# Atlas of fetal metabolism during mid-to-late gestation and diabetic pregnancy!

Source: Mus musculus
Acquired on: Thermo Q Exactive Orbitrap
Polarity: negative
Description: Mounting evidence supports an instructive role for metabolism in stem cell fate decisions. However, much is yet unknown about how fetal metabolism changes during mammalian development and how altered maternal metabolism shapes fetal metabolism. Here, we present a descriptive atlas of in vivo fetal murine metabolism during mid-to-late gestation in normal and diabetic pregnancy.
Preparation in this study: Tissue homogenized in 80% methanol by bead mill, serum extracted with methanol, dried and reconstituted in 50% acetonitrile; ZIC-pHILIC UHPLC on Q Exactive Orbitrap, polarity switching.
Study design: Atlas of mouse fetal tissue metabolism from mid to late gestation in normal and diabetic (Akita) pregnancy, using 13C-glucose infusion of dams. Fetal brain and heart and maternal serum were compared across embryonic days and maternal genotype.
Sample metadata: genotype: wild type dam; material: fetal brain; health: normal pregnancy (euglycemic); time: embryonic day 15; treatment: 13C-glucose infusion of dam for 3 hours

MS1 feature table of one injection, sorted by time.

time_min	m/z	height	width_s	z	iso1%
18.30	142.9944	1.6e4	24	-	-
18.36	200.9559	1.8e5	58	-	-
18.36	134.9839	1.5e5	41	-	-
18.36	484.8484	1.3e5	34	-	-
18.36	266.9281	1.1e5	51	-	-
18.36	182.9544	8.5e4	192	-	-
18.36	123.9999	6.7e4	27	-	-
18.36	82.9732	6.6e4	48	-	-
18.36	746.7460	5.7e4	27	-	-
18.36	143.0309	5.1e4	34	-	-
18.36	165.9717	4.9e4	27	-	-
18.36	166.9797	4.7e4	24	-	-
18.36	440.8842	4.4e4	31	-	-
18.36	799.7237	4.4e4	17	-	-
18.36	99.0411	4.3e4	31	-	-
18.36	140.9949	4.3e4	24	-	-
18.36	228.9689	4.1e4	20	-	-
18.36	184.9940	3.8e4	21	-	-
18.36	204.9692	3.8e4	21	-	-
18.36	609.7868	3.6e4	31	-	-
18.36	166.9485	3.4e4	24	-	-
18.36	184.9406	3.4e4	17	-	-
18.36	166.9338	3.4e4	24	-	-
18.36	184.9875	3.3e4	159	-	-
18.36	852.7098	3.3e4	24	-	-
18.36	810.7263	3.2e4	20	-	-
18.36	250.9385	2.9e4	17	-	-
18.36	168.9714	2.9e4	20	-	-
18.36	228.8947	2.9e4	24	-	-
18.36	507.8329	2.7e4	27	-	-
18.36	190.9535	2.6e4	17	-	-
18.42	100.9959	1.7e5	21	-	-
18.42	840.6957	1.4e5	14	-	-
18.42	673.7622	1.0e5	14	-	-
18.42	620.7804	9.8e4	17	-	-
18.42	734.7317	9.5e4	14	-	-
18.42	587.7944	7.2e4	14	1	38
18.42	100.9577	7.0e4	54	-	-
18.42	567.7985	6.5e4	17	-	-
18.42	693.7581	6.3e4	14	-	-
18.42	662.7715	6.1e4	14	-	-
18.42	726.7448	6.1e4	14	-	-
18.42	779.7263	6.1e4	20	-	-
18.42	640.7750	5.9e4	20	-	-
18.42	100.9886	4.2e4	34	-	-
18.42	122.9309	3.8e4	21	-	-
18.42	885.6898	3.1e4	17	-	-
18.42	100.9908	3.0e4	27	-	-
18.42	114.9997	3.0e4	75	-	-
18.42	292.9080	2.9e4	44	-	-
18.42	145.0202	2.5e4	27	-	-
18.42	768.7347	2.2e4	24	-	-
18.48	456.8324	2.2e5	14	-	-
18.48	375.8674	2.2e5	14	-	-
18.48	628.7678	2.1e5	10	-	-
18.48	522.8036	1.8e5	14	-	-
18.48	101.0115	1.2e5	24	-	-
18.48	182.9871	1.1e5	51	-	-
18.48	500.8223	8.4e4	14	-	-
18.48	183.0290	8.1e4	51	-	-
18.48	562.7960	7.9e4	14	-	-
18.48	100.9978	4.6e4	27	-	-
18.48	188.9080	3.3e4	21	-	-
18.54	288.8945	2.0e5	20	-	-
18.54	100.9726	1.5e5	20	-	-
18.54	372.8764	5.0e4	14	-	-
18.54	328.8868	4.6e4	14	-	-
18.54	312.8740	4.1e4	14	-	-
18.54	100.9697	3.0e4	37	-	-
18.54	253.9049	2.5e4	14	-	-
18.54	204.8796	2.3e4	14	-	-
18.59	448.7877	2.7e5	14	-	-
18.59	178.9325	1.0e5	34	-	-
18.59	187.9329	8.7e4	24	-	-
18.59	388.8503	7.1e4	14	-	-
18.59	266.9127	6.0e4	20	-	-
18.59	282.9020	3.8e4	14	-	-
18.59	114.9564	2.1e4	61	-	-
18.65	464.7614	2.2e5	16	-	-
18.65	382.8164	1.9e5	16	-	-
18.65	564.7174	7.5e4	17	-	-
18.65	216.9296	7.2e4	37	-	-
18.65	548.7435	7.2e4	13	-	-
18.65	426.8059	7.0e4	13	-	-
18.65	466.7593	6.1e4	10	-	-
18.65	328.8478	5.9e4	17	-	-
18.65	72.9743	5.5e4	23	-	-
18.65	520.7272	3.6e4	17	-	-
18.70	404.8241	1.5e5	27	-	-
18.70	161.9559	1.3e5	37	-	-
18.70	442.7800	1.1e5	27	-	-
18.70	244.9306	8.6e4	37	-	-
18.70	160.9249	8.3e4	13	-	-
18.70	72.9610	7.5e4	13	-	-
18.70	158.9486	6.0e4	37	-	-
18.70	306.8662	4.8e4	20	-	-
18.70	602.6729	4.4e4	17	-	-
18.70	444.7781	3.3e4	31	-	-
18.70	406.8219	3.1e4	23	-	-
18.70	366.8681	2.7e4	20	-	-
